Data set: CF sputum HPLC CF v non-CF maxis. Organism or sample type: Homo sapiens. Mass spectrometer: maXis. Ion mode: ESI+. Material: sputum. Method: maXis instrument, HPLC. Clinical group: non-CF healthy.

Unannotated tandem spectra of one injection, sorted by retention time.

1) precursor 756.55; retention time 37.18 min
146.98   405
184.07   999
185.08   60
551.51   92
573.48   151
574.49   53
697.47   123
698.48   60
699.48   40
725.55   40
726.56   39
756.55   278

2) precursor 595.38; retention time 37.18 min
90.98   42
104.11   220
146.98   39
161.01   35
184.07   51
200.95   37
226.95   42
242.93   34
264.92   35
283.25   35
327.25   34
341.27   37
593.31   34
595.38   999

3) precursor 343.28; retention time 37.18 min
80.59   59
104.11   62
125.00   273
129.72   65
138.60   73
151.04   65
163.15   76
165.16   73
184.07   979
185.08   71
186.08   109
240.24   41
256.26   132
264.27   702
264.36   59
265.27   123
265.27   118
299.20   41
341.26   999
343.22   53

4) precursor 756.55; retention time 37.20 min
146.98   528
184.07   999
185.07   43
226.96   31
361.27   61
441.23   38
478.33   30
542.48   39
551.50   81
552.50   31
573.48   181
574.49   119
666.46   40
666.49   61
697.47   371
698.47   103
724.49   41
725.55   36
756.55   335

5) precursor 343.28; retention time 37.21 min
48.88   81
53.07   70
86.10   67
104.10   140
106.09   81
107.09   81
137.06   67
152.75   84
161.13   74
184.03   67
184.07   932
185.07   56
240.23   200
250.12   74
256.26   123
257.27   74
264.27   883
265.27   260
266.28   88
301.15   49
341.26   999
343.12   67
343.27   46

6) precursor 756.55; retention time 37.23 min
146.98   320
184.07   999
185.07   42
362.28   34
551.50   120
552.50   52
573.48   190
574.49   54
575.48   48
666.48   44
697.47   197
698.48   95
726.57   31
756.55   335

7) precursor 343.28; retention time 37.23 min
125.00   107
137.14   76
138.13   95
143.92   60
163.07   88
184.07   999
185.07   107
240.23   139
256.26   44
264.27   920
264.69   44
265.27   221
341.19   60
341.26   725
343.27   69

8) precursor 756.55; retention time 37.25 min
98.98   35
146.98   449
147.98   43
184.07   999
185.08   41
441.24   34
500.31   34
551.50   80
551.51   119
552.51   44
573.49   201
574.48   96
613.56   37
666.48   56
697.48   253
698.48   79
725.57   44
756.55   324

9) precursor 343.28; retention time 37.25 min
95.09   62
105.03   68
106.09   65
107.08   59
122.10   83
125.00   102
151.07   74
163.07   68
170.09   83
184.07   879
184.11   71
185.07   108
198.22   62
219.05   71
240.24   80
256.26   74
264.27   999
265.27   204
266.29   55
267.27   62
296.30   71
341.26   934
343.20   62

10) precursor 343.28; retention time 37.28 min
95.08   51
107.23   49
113.06   62
125.00   87
135.12   44
163.07   53
166.06   44
182.76   47
184.07   999
185.07   82
199.07   47
207.97   49
240.23   73
250.25   44
256.26   93
257.25   49
263.25   44
264.27   415
265.27   164
296.32   42
297.31   44
299.19   55
301.21   53
309.03   44
341.27   930
341.32   55
343.27   31

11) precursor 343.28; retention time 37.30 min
67.99   53
93.07   56
99.90   58
105.03   50
113.46   56
119.66   64
125.00   109
129.65   50
163.33   61
177.09   50
180.17   56
183.60   56
184.07   999
185.07   114
240.22   64
256.29   50
264.27   574
265.27   197
301.14   56
341.26   731
341.40   50
343.13   50
343.21   58
343.28   40

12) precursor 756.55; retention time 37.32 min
146.98   483
184.07   999
185.07   60
441.25   44
551.50   75
552.50   47
573.48   149
574.49   74
666.48   35
697.48   199
698.47   94
699.48   38
725.56   42
756.55   272

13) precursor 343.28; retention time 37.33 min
97.12   52
109.10   57
121.10   52
125.00   90
183.84   45
184.07   770
185.07   94
240.22   80
250.11   57
256.26   78
264.27   747
266.27   49
275.31   54
296.29   47
341.26   999
341.39   49
343.22   78
343.27   49

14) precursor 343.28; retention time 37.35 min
107.09   60
111.08   62
121.03   57
125.00   148
184.07   911
185.08   78
186.07   49
198.22   54
213.28   57
240.23   96
256.26   173
264.27   593
265.27   140
266.27   88
283.27   49
305.24   67
341.20   72
341.26   999
343.22   88
343.27   34

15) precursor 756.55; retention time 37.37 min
125.00   31
146.98   480
184.07   999
185.07   58
551.50   65
552.51   33
553.51   31
573.48   154
574.48   110
575.49   36
666.48   48
697.47   259
698.48   114
699.48   43
725.55   50
756.55   302

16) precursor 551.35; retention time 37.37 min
111.12   25
160.12   24
177.11   23
186.08   23
226.95   21
295.14   20
345.23   23
397.06   25
415.23   24
425.22   17
549.61   21
550.95   21
551.04   17
551.22   34
551.35   999
551.49   23
551.63   66

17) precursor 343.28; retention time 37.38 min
104.10   59
105.04   77
121.55   51
123.12   72
125.00   64
163.07   41
173.07   56
184.07   686
185.07   131
187.07   51
189.33   49
216.14   64
224.17   56
240.23   38
257.27   44
258.27   59
264.27   579
265.27   256
271.48   56
296.29   49
324.33   49
340.70   56
340.88   64
341.26   999
341.34   49
343.22   54
343.27   131

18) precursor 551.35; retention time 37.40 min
117.09   28
170.09   29
226.95   21
227.20   29
271.16   33
283.22   29
304.20   31
331.17   26
478.34   26
521.50   26
545.39   28
551.25   26
551.35   999
551.62   78

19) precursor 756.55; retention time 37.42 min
125.00   47
146.98   630
147.99   51
184.07   999
185.08   60
362.27   37
441.25   38
500.31   58
542.48   30
551.50   108
552.51   76
573.48   247
574.49   78
666.48   46
697.48   294
698.48   91
699.48   63
725.55   137
726.54   44
756.55   409

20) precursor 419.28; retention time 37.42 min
111.04   28
112.05   16
127.03   21
141.10   12
142.06   59
143.07   10
148.10   16
155.06   27
171.06   16
172.07   15
176.11   14
200.10   12
210.65   12
224.48   16
276.13   16
281.21   13
285.73   16
292.12   8
293.13   98
294.14   21
332.16   13
333.17   36
334.18   12
373.07   12
379.67   13
419.28   999
419.40   13

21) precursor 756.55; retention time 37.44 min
146.98   494
184.07   999
185.07   63
242.92   31
441.24   34
478.32   36
551.50   81
552.50   46
553.49   30
573.48   202
574.48   84
575.50   36
697.47   236
698.48   79
725.55   43
756.55   387

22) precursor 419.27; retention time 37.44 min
113.06   10
127.04   16
142.06   54
155.07   30
156.07   13
158.97   11
171.06   55
174.06   9
184.08   10
187.08   14
200.10   18
292.13   10
293.13   110
294.14   25
333.16   29
333.56   11
341.26   11
347.18   10
388.22   11
416.90   10
419.16   12
419.27   999

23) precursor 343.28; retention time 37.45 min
96.08   51
115.30   59
125.00   56
143.02   68
184.07   999
185.98   56
186.08   88
186.48   49
240.23   85
241.23   37
256.26   46
264.27   405
265.27   190
290.70   46
296.30   42
309.27   54
340.39   66
341.26   486
343.15   85

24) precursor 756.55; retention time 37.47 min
146.98   661
164.99   31
184.07   999
185.07   30
226.95   33
239.24   38
240.23   33
361.27   60
362.28   39
441.23   38
500.34   31
542.49   32
551.50   97
552.51   31
573.48   270
574.48   115
575.48   39
666.48   39
697.48   263
698.48   118
699.48   80
725.56   58
726.55   43
756.55   361

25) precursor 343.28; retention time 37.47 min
55.35   61
102.05   61
106.08   67
111.93   61
123.12   58
125.00   108
138.69   67
149.13   58
166.30   82
184.07   999
185.08   137
196.20   55
200.99   61
224.17   61
240.23   58
241.24   55
256.26   58
264.27   603
265.27   137
296.29   52
302.17   55
341.26   408
343.23   47

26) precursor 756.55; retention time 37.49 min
125.00   33
146.98   658
184.07   999
185.08   65
362.27   30
441.23   48
500.31   36
542.51   42
551.50   107
552.51   54
573.48   139
574.49   65
575.50   46
666.48   36
697.48   300
698.48   114
699.48   73
725.55   41
726.54   42
756.55   241

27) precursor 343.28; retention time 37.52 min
96.08   100
123.12   74
125.00   236
152.15   81
163.07   70
164.08   77
184.07   999
185.07   77
186.08   81
224.16   77
236.22   81
240.23   111
241.23   74
256.26   118
264.27   468
265.27   229
296.29   63
341.27   306
341.35   70
341.58   81
343.19   74
343.26   55

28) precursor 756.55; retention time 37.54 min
146.98   698
164.99   43
184.07   999
185.07   36
362.27   57
500.31   35
551.50   43
573.49   190
574.49   107
666.48   41
697.47   281
698.48   134
699.48   34
725.56   45
756.55   336

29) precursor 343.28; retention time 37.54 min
72.93   58
125.00   106
127.11   58
184.07   999
185.07   67
221.04   73
233.02   67
240.23   55
243.21   64
264.26   516
265.27   188
296.30   61
335.21   58
341.26   346
343.21   67

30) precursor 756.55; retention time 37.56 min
146.98   663
184.07   999
185.08   64
226.95   32
239.24   31
500.30   52
542.49   39
551.50   103
552.50   60
573.48   274
574.48   76
666.48   37
697.47   331
698.48   127
699.49   43
725.56   55
726.55   33
756.55   427
